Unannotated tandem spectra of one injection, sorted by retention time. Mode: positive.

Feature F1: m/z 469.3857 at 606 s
469.3865, 100%; 467.5336, 5%; 467.4590, 4%; 463.3676, 5%; 458.8215, 5%;
451.1550, 5%; 436.3937, 4%; 404.9070, 4%; 381.1879, 5%; 360.9477, 4%;
355.0800, 5%; 311.0881, 5%; 284.8033, 5%; 276.7788, 8%; 261.9933, 6%;
258.1942, 4%; 231.2635, 6%; 230.2519, 5%; 227.1950, 5%; 200.2330, 5%;
199.9715, 6%; 198.9619, 4%; 184.2015, 4%; 173.1329, 5%; 163.0715, 5%;
142.1224, 5%; 110.1342, 5%; 100.0771, 5%

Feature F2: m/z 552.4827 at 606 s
550.8442, 7%; 550.7158, 12%; 550.6270, 100%; 550.4603, 9%; 550.3777, 7%;
549.5665, 7%; 486.4258, 11%; 476.7021, 9%; 419.2158, 8%; 327.2029, 7%;
305.0207, 8%; 297.1801, 8%; 296.2932, 8%; 287.0080, 9%; 282.2794, 7%;
260.1720, 8%; 253.1750, 7%; 251.2272, 9%; 241.1899, 10%; 231.1021, 9%;
220.0540, 7%; 213.0973, 10%; 197.0809, 8%; 163.1454, 7%; 133.0873, 8%;
126.1376, 8%; 90.0615, 7%; 89.0593, 9%

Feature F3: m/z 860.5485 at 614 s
860.5502, 100%; 858.5308, 26%; 857.5720, 8%; 800.5342, 20%; 800.5267, 11%;
731.4196, 5%; 713.5517, 5%; 606.4008, 5%; 563.2328, 9%; 527.3060, 13%;
498.3108, 5%; 471.2338, 7%; 415.2366, 6%; 415.1840, 7%; 396.1981, 5%;
378.1906, 5%; 360.1818, 8%; 360.1325, 6%; 345.7770, 6%; 316.1542, 5%;
296.9918, 5%; 285.1121, 5%; 258.1655, 6%; 244.1691, 6%; 227.1315, 6%;
176.1357, 5%; 117.0875, 5%; 99.0793, 5%

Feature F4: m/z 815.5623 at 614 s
815.5689, 100%; 813.5848, 21%; 813.5247, 18%; 813.4855, 16%; 813.1361, 18%;
793.5231, 18%; 718.3762, 16%; 646.4612, 16%; 620.5839, 19%; 408.2365, 16%;
355.1213, 21%; 332.2059, 15%; 309.1278, 17%; 303.2096, 17%; 302.7129, 16%;
273.1938, 32%; 260.1645, 16%; 245.1673, 21%; 244.1660, 19%; 215.1509, 48%;
186.1238, 30%; 175.1319, 53%; 158.9652, 18%; 157.1632, 18%; 157.1009, 15%;
152.1228, 19%; 118.1179, 16%; 117.0912, 18%

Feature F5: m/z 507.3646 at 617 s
507.3617, 100%; 505.8141, 7%; 505.3431, 29%; 504.3442, 8%; 469.3258, 7%;
466.2688, 7%; 458.2805, 8%; 415.2199, 7%; 415.0417, 7%; 400.2519, 10%;
395.2395, 30%; 393.2233, 18%; 372.1701, 8%; 371.1913, 10%; 336.3344, 9%;
332.1838, 7%; 315.1013, 7%; 281.0947, 7%; 254.2483, 7%; 233.1111, 7%;
201.1481, 8%; 184.8883, 7%; 183.0618, 9%; 168.0337, 10%; 167.9280, 8%;
165.1625, 7%; 153.0880, 7%; 149.0247, 8%

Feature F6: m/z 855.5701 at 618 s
855.5692, 100%; 853.5300, 9%; 852.5369, 16%; 851.5442, 13%; 746.4738, 9%;
691.4352, 19%; 688.4692, 14%; 683.4252, 9%; 572.3824, 13%; 516.3205, 10%;
477.3092, 10%; 434.2390, 10%; 433.2212, 8%; 421.2564, 15%; 420.2214, 11%;
418.1782, 9%; 415.2202, 25%; 393.7757, 13%; 375.2339, 9%; 352.1900, 13%;
340.1586, 9%; 330.1674, 9%; 299.0574, 10%; 273.2216, 9%; 256.9178, 9%;
253.1464, 9%; 214.1402, 12%; 175.0923, 9%

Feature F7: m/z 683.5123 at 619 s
680.5005, 11%; 680.4659, 13%; 628.4573, 12%; 626.4251, 24%; 576.3607, 12%;
574.3304, 26%; 571.3603, 15%; 521.3746, 11%; 520.3574, 16%; 519.3655, 42%;
514.3071, 12%; 493.3470, 10%; 400.2563, 18%; 382.2201, 17%; 309.1535, 17%;
308.1478, 100%; 306.1335, 17%; 290.1333, 13%; 280.1577, 21%; 262.1426, 23%;
260.1278, 13%; 255.2321, 11%; 251.0892, 15%; 244.1330, 34%; 206.0955, 10%;
191.1320, 11%; 139.0723, 10%; 87.9535, 10%

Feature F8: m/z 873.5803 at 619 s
873.5815, 100%; 832.9656, 14%; 814.5558, 15%; 813.5576, 27%; 787.5536, 14%;
787.0238, 15%; 708.4048, 13%; 706.4749, 16%; 701.4589, 12%; 620.4007, 12%;
603.4112, 16%; 597.3615, 13%; 582.3561, 17%; 539.5605, 12%; 465.2526, 13%;
451.3283, 16%; 372.1754, 12%; 371.1546, 14%; 337.2979, 15%; 331.1994, 13%;
317.2049, 13%; 294.1824, 15%; 259.1663, 16%; 244.8624, 15%; 216.9247, 12%;
203.1211, 13%; 175.1291, 14%; 132.0985, 15%

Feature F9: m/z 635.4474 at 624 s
635.4461, 100%; 633.9110, 8%; 633.5457, 13%; 633.4366, 49%; 632.4568, 8%;
632.4111, 6%; 575.5249, 7%; 556.4051, 8%; 555.4161, 7%; 524.3094, 15%;
523.4099, 8%; 523.3212, 30%; 522.3063, 18%; 521.2988, 18%; 506.3079, 9%;
505.3043, 6%; 504.3619, 8%; 498.2730, 7%; 497.2707, 7%; 419.2325, 13%;
409.0251, 7%; 364.1724, 9%; 363.1666, 10%; 362.2629, 7%; 311.3228, 7%;
283.9783, 7%; 269.1461, 6%; 157.0813, 6%

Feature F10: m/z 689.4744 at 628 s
687.5412, 21%; 687.4599, 51%; 687.1270, 16%; 686.4493, 100%; 685.4303, 19%;
632.4438, 19%; 627.4492, 28%; 626.4322, 34%; 610.4637, 16%; 590.4133, 16%;
575.3005, 16%; 574.4021, 15%; 551.4982, 36%; 550.4236, 23%; 549.4899, 24%;
524.4107, 15%; 521.3696, 19%; 520.3732, 19%; 469.3341, 16%; 357.1428, 29%;
322.1947, 16%; 307.1870, 22%; 306.1392, 19%; 244.1314, 25%; 228.1029, 15%;
196.0939, 15%; 191.0383, 15%; 171.1013, 16%

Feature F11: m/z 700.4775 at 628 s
700.4744, 100%; 698.5149, 9%; 698.4512, 16%; 697.4971, 17%; 682.6273, 9%;
674.4937, 9%; 659.3884, 8%; 641.4537, 11%; 640.4710, 10%; 585.4734, 9%;
563.4569, 8%; 549.7203, 9%; 528.3223, 17%; 452.2704, 9%; 365.1939, 9%;
320.1449, 22%; 317.1587, 9%; 311.3091, 10%; 265.0687, 13%; 260.1592, 10%;
256.1359, 8%; 241.0695, 9%; 228.1353, 9%; 196.8633, 9%; 185.1362, 11%;
151.0727, 9%; 143.0149, 8%; 117.0887, 9%

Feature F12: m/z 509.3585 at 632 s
509.3583, 100%; 507.3871, 7%; 507.3293, 27%; 507.2517, 7%; 506.3113, 9%;
472.4142, 8%; 470.3287, 7%; 467.3294, 9%; 464.5189, 9%; 411.3804, 7%;
398.2357, 7%; 397.2357, 25%; 396.9971, 9%; 371.0596, 7%; 363.1601, 8%;
358.1466, 9%; 350.2674, 7%; 283.2575, 7%; 276.7950, 7%; 256.8158, 7%;
256.2662, 7%; 249.0355, 10%; 246.1983, 7%; 213.1290, 8%; 184.8845, 10%;
118.0875, 7%; 107.9687, 8%; 80.9489, 8%

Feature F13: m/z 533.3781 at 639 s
533.3795, 86%; 531.3732, 11%; 531.3205, 10%; 531.2800, 11%; 473.3567, 11%;
469.4420, 12%; 461.2812, 10%; 423.2648, 12%; 422.3226, 10%; 422.2654, 11%;
421.2366, 11%; 378.2938, 17%; 373.8296, 11%; 365.1897, 12%; 363.1677, 12%;
360.2867, 12%; 315.2989, 10%; 299.3062, 16%; 287.9383, 10%; 287.1495, 12%;
286.9609, 11%; 285.1554, 10%; 282.2780, 100%; 281.2908, 13%; 274.1555, 10%;
265.1785, 11%; 193.0853, 11%; 166.1167, 11%

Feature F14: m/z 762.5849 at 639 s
762.5824, 100%; 760.9910, 14%; 760.4923, 20%; 758.5197, 12%; 750.2314, 11%;
701.4684, 13%; 650.2769, 11%; 642.3978, 11%; 607.4836, 14%; 607.3771, 12%;
606.4771, 26%; 605.4190, 13%; 604.4514, 12%; 593.4218, 11%; 559.5418, 12%;
495.3574, 16%; 481.2654, 13%; 477.4006, 10%; 393.9413, 12%; 363.1867, 11%;
336.2176, 11%; 329.9989, 11%; 255.1492, 13%; 195.0007, 11%; 156.0957, 13%;
117.0959, 11%; 102.0535, 13%; 87.0441, 16%

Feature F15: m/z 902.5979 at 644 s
902.5983, 100%; 900.5831, 25%; 899.5998, 20%; 814.5264, 20%; 731.4365, 14%;
726.4611, 12%; 707.4799, 16%; 679.4377, 13%; 649.3765, 16%; 593.3797, 16%;
564.3829, 14%; 479.8939, 13%; 469.9429, 13%; 459.3072, 13%; 407.2132, 20%;
407.1855, 12%; 387.1929, 12%; 349.1308, 14%; 313.1185, 12%; 303.0868, 12%;
299.0752, 15%; 288.0132, 12%; 243.2880, 12%; 217.1065, 13%; 177.1213, 20%;
175.1337, 16%; 123.8332, 15%; 117.0902, 14%

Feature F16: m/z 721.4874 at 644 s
721.4815, 100%; 719.6083, 8%; 719.5510, 19%; 719.4661, 53%; 718.5483, 12%;
681.5068, 8%; 662.4730, 14%; 607.3591, 9%; 592.3875, 8%; 577.5225, 18%;
493.7495, 8%; 461.3123, 8%; 429.0048, 9%; 409.2714, 8%; 382.3304, 9%;
361.1295, 7%; 359.1979, 8%; 329.1841, 7%; 313.2803, 8%; 285.1191, 7%;
285.0947, 19%; 268.0911, 12%; 267.0838, 21%; 265.0737, 10%; 239.0916, 11%;
175.0716, 12%; 108.0888, 8%; 85.1041, 9%

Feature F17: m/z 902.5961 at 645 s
902.5956, 100%; 900.6276, 23%; 900.5828, 34%; 843.5991, 13%; 817.5927, 14%;
816.0247, 15%; 670.8322, 17%; 615.5039, 14%; 564.2269, 22%; 563.4009, 16%;
478.3211, 13%; 466.2225, 16%; 406.1901, 33%; 385.1263, 13%; 357.2188, 14%;
354.2493, 16%; 316.2039, 14%; 313.1923, 13%; 247.1449, 12%; 208.8904, 19%;
206.1213, 15%; 203.1274, 17%; 175.1373, 16%; 159.1333, 14%; 145.0860, 15%;
123.9438, 13%; 117.0927, 35%; 115.0764, 17%

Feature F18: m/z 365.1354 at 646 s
363.1835, 41%; 362.3770, 51%; 349.3311, 63%; 308.1640, 69%; 292.1232, 67%;
274.2317, 51%; 234.1415, 67%; 233.1145, 63%; 228.1153, 47%; 184.8875, 80%;
184.1688, 97%; 183.1831, 46%; 166.1606, 56%; 145.1075, 91%; 134.9353, 79%;
109.1038, 100%; 90.9750, 57%; 85.0985, 69%; 51.0198, 76%

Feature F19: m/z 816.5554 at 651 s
816.5537, 100%; 815.0309, 17%; 814.5354, 31%; 813.7174, 4%; 813.5491, 8%;
813.4148, 4%; 757.3416, 4%; 735.0183, 5%; 733.4777, 7%; 702.4625, 5%;
589.4693, 4%; 573.3607, 4%; 364.3007, 4%; 363.1583, 5%; 362.1582, 4%;
320.1402, 4%; 319.2003, 4%; 316.1544, 5%; 293.1705, 8%; 289.1771, 4%;
283.1190, 4%; 281.0981, 4%; 257.8869, 4%; 200.1168, 4%; 186.1324, 4%;
157.1203, 4%; 145.0869, 7%; 87.0439, 4%

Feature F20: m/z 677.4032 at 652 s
677.4058, 100%; 675.4956, 39%; 675.4434, 18%; 656.3527, 13%; 617.4116, 13%;
559.1411, 13%; 533.5266, 11%; 521.4822, 12%; 465.3391, 13%; 462.4680, 11%;
451.3817, 11%; 391.2570, 25%; 371.2581, 11%; 353.2309, 13%; 351.2311, 15%;
349.1999, 12%; 347.2856, 12%; 337.2304, 23%; 335.1975, 16%; 309.1303, 15%;
291.2327, 13%; 225.8802, 12%; 218.9313, 13%; 186.1324, 15%; 184.8842, 12%;
160.1172, 12%; 125.0946, 14%; 115.0802, 14%

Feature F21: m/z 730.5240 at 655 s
730.5224, 100%; 728.5050, 31%; 728.2786, 15%; 727.9714, 9%; 727.4687, 23%;
707.5381, 9%; 699.9283, 10%; 686.4336, 16%; 618.4817, 10%; 618.3971, 12%;
429.3178, 9%; 386.2312, 11%; 371.1678, 9%; 265.1598, 11%; 264.1766, 10%;
255.1435, 10%; 255.0834, 11%; 239.1539, 11%; 237.0731, 12%; 226.9513, 9%;
208.7957, 9%; 199.1315, 10%; 175.1321, 15%; 165.0990, 9%; 115.0743, 9%;
106.0790, 11%; 101.0980, 11%; 87.0475, 12%

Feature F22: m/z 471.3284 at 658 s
471.3286, 100%; 469.3907, 29%; 469.3464, 15%; 469.2742, 12%; 469.1407, 10%;
454.2042, 13%; 444.4073, 10%; 411.1347, 13%; 403.2403, 12%; 343.2159, 10%;
329.1688, 10%; 328.1167, 11%; 303.2350, 12%; 295.1375, 10%; 283.0913, 11%;
280.1456, 10%; 267.0595, 13%; 252.8713, 12%; 252.1953, 11%; 230.1522, 14%;
223.1315, 11%; 213.2365, 11%; 178.0720, 13%; 172.1132, 19%; 134.0200, 11%;
132.0983, 11%; 109.1016, 12%; 70.0980, 14%

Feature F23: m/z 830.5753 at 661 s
830.5745, 100%; 828.5554, 36%; 762.0547, 10%; 760.5079, 11%; 719.4567, 14%;
545.6812, 11%; 489.7672, 10%; 468.3053, 12%; 391.1289, 10%; 388.9970, 11%;
347.2824, 11%; 339.1581, 11%; 335.1776, 15%; 334.1556, 18%; 302.1625, 12%;
267.0852, 11%; 258.0947, 10%; 233.1773, 11%; 219.1257, 12%; 197.0965, 13%;
193.0962, 12%; 175.1289, 10%; 164.9223, 13%; 129.9932, 11%; 117.0894, 10%;
107.9666, 13%; 93.8759, 11%; 87.0455, 12%

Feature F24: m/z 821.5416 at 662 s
821.5419, 61%; 819.7286, 15%; 819.5926, 100%; 819.5264, 29%; 818.5963, 30%;
817.5645, 43%; 759.4990, 19%; 635.4244, 16%; 615.0746, 18%; 507.3360, 16%;
403.1570, 14%; 352.1830, 14%; 334.1632, 15%; 325.1552, 16%; 325.1276, 22%;
320.1468, 17%; 318.1616, 17%; 310.2299, 15%; 293.1808, 16%; 283.1168, 42%;
280.7486, 15%; 265.1077, 14%; 243.9383, 16%; 193.0911, 16%; 157.1192, 16%;
118.0834, 17%; 117.0896, 21%; 87.0424, 16%

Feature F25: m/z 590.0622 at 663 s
590.0695, 21%; 588.5498, 65%; 588.4865, 12%; 588.3900, 12%; 587.5464, 100%;
587.4116, 16%; 568.5886, 12%; 568.4795, 11%; 554.4193, 10%; 524.4070, 10%;
522.3877, 12%; 473.9197, 9%; 448.3347, 9%; 433.3261, 10%; 405.2831, 10%;
369.2129, 12%; 342.7155, 12%; 337.0898, 10%; 336.9511, 12%; 324.9450, 11%;
291.2200, 10%; 233.1721, 12%; 215.1452, 17%; 210.0526, 10%; 176.1357, 10%;
175.1319, 10%; 159.0680, 11%; 134.9999, 10%

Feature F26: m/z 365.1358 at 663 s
330.3172, 81%; 324.3254, 97%; 312.3319, 84%; 284.3004, 78%; 187.1024, 53%;
184.8902, 86%; 162.0466, 76%; 128.1371, 100%

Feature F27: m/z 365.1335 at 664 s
363.2086, 33%; 349.3187, 42%; 312.3225, 100%; 305.1585, 53%; 284.2893, 50%;
280.1549, 23%; 256.2613, 32%; 249.2233, 41%; 193.0710, 44%; 184.8895, 32%;
184.1631, 61%; 183.1851, 34%; 162.0422, 58%; 132.9631, 32%; 90.9785, 49%

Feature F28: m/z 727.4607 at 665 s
727.4663, 100%; 725.5656, 37%; 723.4644, 23%; 688.7102, 23%; 686.4640, 23%;
685.5003, 24%; 685.4314, 50%; 670.4946, 23%; 667.5295, 27%; 615.4914, 46%;
554.3940, 25%; 465.3452, 22%; 382.2236, 23%; 363.0912, 23%; 353.1588, 36%;
336.1436, 23%; 312.1401, 24%; 295.1361, 24%; 294.1307, 75%; 268.1482, 26%;
255.1614, 28%; 239.0861, 34%; 237.0791, 27%; 229.1395, 23%; 224.1268, 30%;
175.1335, 32%; 117.0935, 27%; 101.0716, 23%

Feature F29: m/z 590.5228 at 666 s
590.5200, 17%; 588.6746, 43%; 588.5414, 13%; 588.5002, 14%; 587.6708, 100%;
587.6069, 22%; 569.7294, 14%; 553.4657, 14%; 547.3694, 14%; 523.2081, 13%;
493.7744, 13%; 491.4283, 12%; 467.3136, 20%; 399.3158, 11%; 370.3123, 15%;
353.2399, 14%; 329.2646, 11%; 289.3376, 13%; 284.3243, 11%; 273.7403, 18%;
218.9639, 12%; 213.9650, 12%; 186.1590, 12%; 175.1744, 17%; 160.1820, 17%;
147.1138, 15%; 133.1156, 13%; 117.1167, 21%

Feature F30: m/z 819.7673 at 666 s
819.7698, 100%; 817.7493, 28%; 815.2305, 19%; 730.4947, 15%; 649.6102, 14%;
494.3578, 14%; 487.4200, 16%; 448.4891, 14%; 438.3453, 15%; 407.3332, 15%;
378.3979, 16%; 323.1738, 16%; 311.3333, 14%; 287.7469, 21%; 283.1812, 44%;
282.1642, 14%; 276.8973, 14%; 265.1802, 16%; 252.9285, 14%; 233.2217, 15%;
200.1664, 16%; 184.1436, 14%; 178.1578, 17%; 175.1692, 15%; 157.1319, 15%;
154.0814, 16%; 135.1350, 14%; 72.0742, 14%

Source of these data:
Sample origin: Pseudomonas aeruginosa
MS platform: maXis
Study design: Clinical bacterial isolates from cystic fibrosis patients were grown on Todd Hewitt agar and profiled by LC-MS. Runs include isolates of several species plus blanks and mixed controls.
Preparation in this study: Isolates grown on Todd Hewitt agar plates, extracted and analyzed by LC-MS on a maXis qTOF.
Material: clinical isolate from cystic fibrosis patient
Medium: Todd Hewitt agar
Dataset: CF Strains Todd Hewitt Agar
Keywords: Cystic fibrosis, bacterial isolates
MassIVE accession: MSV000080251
